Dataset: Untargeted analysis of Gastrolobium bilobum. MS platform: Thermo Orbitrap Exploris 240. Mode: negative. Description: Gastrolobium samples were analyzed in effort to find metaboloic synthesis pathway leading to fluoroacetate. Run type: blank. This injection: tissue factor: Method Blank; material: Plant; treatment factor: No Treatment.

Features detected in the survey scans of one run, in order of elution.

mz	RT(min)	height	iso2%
190.924	1.47	2.7e4	-
484.791	1.47	4.8e4	-
148.919	1.47	4.5e4	-
137.987	1.47	4.2e4	-
623.162	1.47	4.1e4	-
462.805	1.47	3.2e4	-
293.177	1.47	3.0e4	-
237.871	1.48	2.7e4	-
128.878	1.48	9.8e4	-
185.845	1.48	4.7e4	-
342.836	1.48	4.9e4	-
117.019	1.48	4.4e4	-
385.846	1.48	3.9e4	-
240.855	1.48	3.5e4	-
57.976	1.48	3.0e4	-
68.996	1.49	1.1e5	-
248.960	1.49	3.2e4	-
182.978	1.49	4.3e4	-
265.877	1.49	3.8e4	-
184.984	1.49	4.6e4	-
462.805	1.49	4.6e4	-
230.998	1.49	4.1e4	-
250.884	1.49	3.5e4	-
262.976	1.50	3.8e4	-
236.929	1.50	2.6e4	-
174.956	1.50	4.4e4	-
334.864	1.50	3.2e4	-
199.850	1.50	2.9e4	-
316.739	1.50	6.6e4	-
159.869	1.50	5.4e4	-
68.014	1.50	3.9e4	-
162.987	1.50	3.0e4	-
376.812	1.51	1.6e5	-
227.054	1.51	7.4e4	-
146.035	1.51	6.0e4	-
189.854	1.51	4.4e4	-
357.880	1.51	4.3e4	-
221.801	1.51	3.7e4	-
66.010	1.51	1.0e5	-
68.996	1.51	9.8e4	-
82.028	1.51	2.7e4	-
260.916	1.51	5.7e4	-
484.791	1.51	4.2e4	-
238.870	1.51	3.4e4	-
144.992	1.52	5.0e4	-
377.813	1.52	3.0e4	-
182.897	1.52	1.6e5	-
166.994	1.52	6.7e4	-
488.807	1.52	3.6e4	-
145.942	1.52	3.6e4	-
162.893	1.52	3.0e4	-
338.841	1.53	4.7e4	-
124.984	1.53	3.5e4	-
394.817	1.53	3.4e4	-
341.835	1.53	1.7e5	-
408.823	1.53	1.3e5	-
236.830	1.53	5.5e4	-
210.969	1.53	4.5e4	-
186.898	1.53	4.0e4	-
275.906	1.53	3.9e4	-
125.900	1.53	3.4e4	-
191.932	1.53	6.0e4	-
119.947	1.53	3.8e4	-
227.059	1.53	8.8e4	-
398.794	1.53	6.5e4	-
231.917	1.54	6.2e4	-
281.950	1.54	4.7e4	-
136.910	1.54	1.4e5	-
168.981	1.54	6.2e4	-
138.907	1.54	6.1e4	-
122.976	1.54	4.7e4	-
272.883	1.54	3.8e4	-
462.805	1.54	5.5e4	-
163.986	1.54	3.7e4	-
68.996	1.54	1.1e5	-
189.940	1.54	4.7e4	-
164.841	1.54	3.1e4	-
187.855	1.55	5.6e4	-
203.937	1.55	5.5e4	-
225.897	1.55	4.1e4	-
141.936	1.55	3.6e4	-
117.019	1.55	6.9e4	-
271.921	1.55	5.8e4	-
112.015	1.55	5.5e4	-
184.993	1.55	3.4e4	-
186.864	1.55	3.4e4	-
185.845	1.55	4.7e4	-
250.884	1.55	4.6e4	-
366.857	1.55	4.2e4	-
297.153	1.55	4.0e4	-
227.053	1.55	5.5e4	-
210.984	1.55	4.9e4	-
362.875	1.56	5.8e4	-
364.872	1.56	4.2e4	-
137.987	1.56	3.1e4	-
307.856	1.56	5.7e4	-
207.837	1.56	3.5e4	-
186.864	1.57	4.2e4	-
202.929	1.57	7.3e4	-
161.876	1.57	4.4e4	-
238.870	1.57	4.3e4	-
182.871	1.57	4.0e4	-
104.954	1.57	3.5e4	-
183.848	1.57	6.0e4	-
216.854	1.57	4.7e4	-
253.827	1.57	4.3e4	-
231.947	1.57	8.1e4	-
199.850	1.57	5.2e4	-
240.855	1.57	4.7e4	-
488.807	1.58	5.7e4	-
187.855	1.58	5.6e4	-
271.921	1.58	4.9e4	-
166.994	1.58	4.1e4	-
323.900	1.58	3.9e4	-
337.843	1.58	5.7e4	-
141.936	1.58	3.7e4	-
472.834	1.58	9.5e4	-
384.847	1.58	5.0e4	-
162.830	1.58	4.8e4	-
145.931	1.58	4.5e4	-
269.845	1.58	4.4e4	-
159.887	1.58	4.0e4	-
279.857	1.58	3.8e4	-
224.909	1.58	3.3e4	-
138.860	1.58	1.9e5	-
68.996	1.58	1.2e5	-
187.857	1.58	4.8e4	-
119.908	1.58	4.0e4	-
274.890	1.59	6.6e4	-
68.014	1.59	3.8e4	-
125.900	1.59	3.5e4	-
141.868	1.59	1.7e5	-
137.987	1.59	4.7e4	-
232.764	1.59	1.8e5	-
189.931	1.59	5.2e4	-
330.807	1.59	6.5e4	-
236.830	1.59	4.5e4	-
335.891	1.60	2.1e5	-
331.933	1.60	6.0e4	-
144.943	1.60	4.4e4	-
144.992	1.60	6.6e4	-
398.794	1.60	3.7e4	-
251.021	1.60	3.2e4	-
173.004	1.60	4.8e4	-
301.863	1.60	4.3e4	-
188.942	1.60	1.6e5	-
117.929	1.60	5.9e4	-
163.986	1.60	4.6e4	-
176.826	1.60	4.3e4	-
206.906	1.60	3.4e4	-
129.976	1.61	8.9e4	-
194.856	1.61	6.5e4	-
462.805	1.61	5.7e4	-
323.900	1.61	5.1e4	-
176.817	1.61	4.4e4	-
234.761	1.61	1.3e5	-
403.878	1.61	5.3e4	-
196.877	1.61	3.8e4	-
210.969	1.61	3.8e4	-
236.759	1.61	6.0e4	-
372.808	1.61	5.6e4	-
184.993	1.61	3.7e4	-
162.987	1.61	4.1e4	-
189.940	1.62	6.0e4	-
88.004	1.62	5.1e4	-
178.815	1.62	4.7e4	-
143.952	1.62	7.5e4	-
277.877	1.62	5.3e4	-
57.976	1.62	4.0e4	-
223.839	1.62	3.5e4	-
185.947	1.62	7.8e4	-
250.884	1.62	4.9e4	-
175.942	1.62	4.9e4	-
348.859	1.62	3.3e4	-
93.021	1.62	1.6e5	-
236.953	1.62	9.3e4	-
186.934	1.62	7.7e4	-
197.963	1.62	6.9e4	-
315.938	1.62	4.1e4	-
196.902	1.63	5.2e4	-
172.958	1.63	7.3e4	-
337.843	1.63	5.2e4	-
134.870	1.63	4.7e4	-
248.922	1.63	1.2e5	-
203.937	1.63	7.5e4	-
267.953	1.63	5.5e4	-
140.986	1.63	4.0e4	-
249.942	1.63	7.4e4	-
157.931	1.63	6.5e4	-
191.932	1.63	4.8e4	-
410.865	1.63	4.6e4	-
121.944	1.63	3.3e4	-
194.989	1.64	6.2e4	-
216.854	1.64	4.5e4	-
241.019	1.64	1.0e5	-
192.911	1.64	5.1e4	-
262.976	1.64	4.8e4	-
230.766	1.64	1.2e5	-
235.954	1.64	7.7e4	-
163.003	1.64	6.0e4	-
236.830	1.64	5.8e4	-
237.871	1.64	4.9e4	-
230.998	1.64	4.9e4	-
96.970	1.64	4.6e4	-
210.969	1.64	4.5e4	-
264.935	1.64	3.3e4	-
272.883	1.64	6.3e4	-
316.909	1.64	5.2e4	-
328.904	1.64	5.0e4	-
174.829	1.65	1.8e5	-
223.909	1.65	1.4e5	-
168.989	1.65	7.0e4	-
176.826	1.65	5.2e4	-
344.979	1.65	1.2e5	-
101.934	1.65	1.1e5	-
117.929	1.65	9.5e4	-
260.916	1.65	7.6e4	-
146.035	1.65	4.5e4	-
327.859	1.65	7.0e4	-
240.855	1.65	4.5e4	-
275.880	1.65	1.1e5	-
190.842	1.65	6.9e4	-
359.877	1.66	1.8e5	-
321.904	1.66	1.4e5	-
177.903	1.66	2.0e5	-
335.797	1.66	1.0e5	-
265.886	1.66	2.1e5	-
192.900	1.66	1.8e5	-
179.841	1.66	1.5e5	-
181.838	1.66	1.4e5	-
196.877	1.66	1.2e5	-
217.850	1.66	9.7e4	-
266.851	1.66	9.2e4	-
119.908	1.66	7.7e4	-
263.855	1.66	6.6e4	-
225.897	1.66	4.9e4	-
215.869	1.66	1.9e5	-
172.842	1.66	1.9e5	-
163.897	1.66	1.6e5	-
325.862	1.66	1.5e5	-
333.800	1.66	1.4e5	-
217.866	1.66	1.4e5	-
174.840	1.66	1.4e5	-
82.972	1.66	1.3e5	-
220.854	1.66	1.2e5	-
222.850	1.66	1.2e5	-
295.874	1.66	1.0e5	-
313.838	1.66	9.4e4	-
235.851	1.66	6.4e4	-
92.928	1.66	2.0e5	-
184.868	1.66	2.0e5	-
269.845	1.66	1.9e5	-
94.925	1.66	1.5e5	-
223.839	1.66	1.5e5	-
221.903	1.66	1.4e5	-
303.860	1.66	1.3e5	-
229.874	1.66	8.9e4	-
220.846	1.66	8.7e4	-
174.956	1.66	8.4e4	-
194.897	1.66	7.7e4	-
184.877	1.66	7.1e4	-
196.853	1.66	6.6e4	-
136.892	1.67	2.0e5	-
227.055	1.67	1.5e5	-
248.887	1.67	1.3e5	-
299.820	1.67	1.0e5	-
384.862	1.67	8.3e4	-
202.072	1.67	6.2e4	-
188.942	1.67	9.0e4	-
260.916	1.67	7.9e4	-
185.947	1.67	7.2e4	-
129.936	1.67	1.4e5	-
203.937	1.67	5.9e4	-
145.924	1.68	1.5e5	-
336.859	1.68	7.6e4	-
240.871	1.68	6.7e4	-
212.927	1.68	5.1e4	-
235.953	1.68	1.8e5	-
296.981	1.68	1.2e5	-
162.987	1.68	4.0e4	-
254.906	1.68	6.2e4	-
194.989	1.68	5.9e4	-
274.890	1.69	8.6e4	-
191.932	1.69	4.2e4	-
402.834	1.69	3.0e4	-
416.810	1.69	3.0e4	-
410.865	1.69	1.2e5	-
296.882	1.69	5.4e4	-
364.870	1.69	4.4e4	-
416.883	1.69	3.6e4	-
196.994	1.69	3.6e4	-
264.934	1.69	1.7e5	-
280.908	1.69	1.3e5	-
426.839	1.69	7.9e4	-
118.931	1.69	4.6e4	-
332.849	1.69	4.5e4	-
270.880	1.69	3.9e4	-
162.940	1.69	3.5e4	-
488.808	1.69	3.4e4	-
342.877	1.69	1.7e5	-
348.896	1.69	9.0e4	-
432.857	1.69	5.1e4	-
338.868	1.69	5.0e4	-
200.890	1.69	4.6e4	-
243.000	1.69	3.4e4	-
358.851	1.70	7.5e4	-
196.947	1.70	7.0e4	-
142.929	1.70	5.3e4	-
315.893	1.70	4.1e4	-
176.817	1.70	3.2e4	-
322.893	1.70	4.8e4	-
184.993	1.70	4.3e4	-
182.978	1.70	5.7e4	-
400.836	1.70	4.7e4	-
294.982	1.70	3.5e4	-
227.060	1.70	4.9e4	-
353.896	1.70	3.8e4	-
240.929	1.71	2.9e4	-
192.911	1.71	7.1e4	-
221.842	1.71	3.6e4	-
115.921	1.71	5.0e4	-
135.042	1.71	4.6e4	-
147.019	1.71	4.0e4	-
259.816	1.71	3.6e4	-
191.855	1.71	3.6e4	-
212.965	1.71	3.0e4	-
165.894	1.71	2.9e4	-
216.854	1.71	2.6e4	-
195.906	1.71	2.0e5	-
171.831	1.71	1.9e5	-
196.903	1.71	8.5e4	-
227.058	1.71	7.8e4	-
288.909	1.71	7.1e4	-
315.833	1.71	6.8e4	-
262.976	1.71	4.9e4	-
143.952	1.71	4.3e4	-
189.858	1.72	2.2e5	-
273.891	1.72	2.1e5	-
212.979	1.72	1.5e5	-
68.996	1.72	1.5e5	-
318.980	1.72	1.2e5	-
257.819	1.72	1.2e5	-
255.822	1.72	1.2e5	-
171.947	1.72	9.4e4	-
174.829	1.72	9.3e4	-
214.880	1.72	5.8e4	-
173.829	1.72	5.5e4	-
363.973	1.72	4.2e4	-
176.826	1.72	3.6e4	-
478.129	1.72	1.4e5	-
188.942	1.72	1.4e5	-
441.199	1.72	1.1e5	-
212.927	1.72	1.0e5	-
514.178	1.72	9.3e4	-
436.162	1.72	9.0e4	-
249.942	1.72	8.0e4	-
186.934	1.72	7.4e4	-
267.848	1.72	7.1e4	-
240.871	1.72	6.0e4	-
144.992	1.72	5.7e4	-
162.987	1.72	4.3e4	-
376.813	1.72	4.0e4	-
190.888	1.72	3.5e4	-
255.927	1.72	3.5e4	-
236.953	1.72	1.3e5	-
215.877	1.72	1.2e5	-
158.847	1.72	1.1e5	-
221.903	1.72	7.4e4	-
185.947	1.72	6.6e4	-
184.984	1.72	5.5e4	-
421.884	1.72	4.6e4	-
237.871	1.72	4.1e4	-
255.880	1.72	3.9e4	-
299.919	1.72	1.8e5	-
209.934	1.72	1.2e5	-
210.969	1.72	8.3e4	-
227.054	1.72	6.9e4	-
211.931	1.72	6.7e4	-
248.922	1.72	6.4e4	-
121.944	1.72	5.5e4	-
88.004	1.72	5.4e4	-
175.942	1.72	4.8e4	-
96.970	1.72	4.8e4	-
144.920	1.72	4.1e4	-
336.891	1.72	3.4e4	-
132.953	1.72	3.2e4	-
327.859	1.72	2.6e4	-
68.996	1.73	2.0e5	-
237.950	1.73	8.8e4	-
163.840	1.73	6.4e4	-
157.931	1.73	6.3e4	-
339.838	1.73	6.1e4	-
288.947	1.73	5.9e4	-
197.890	1.73	5.0e4	-
219.845	1.73	4.8e4	-
161.046	1.73	3.6e4	-
252.903	1.73	4.1e4	-
326.830	1.73	3.6e4	-
114.934	1.73	3.1e4	-
344.979	1.73	1.2e5	-
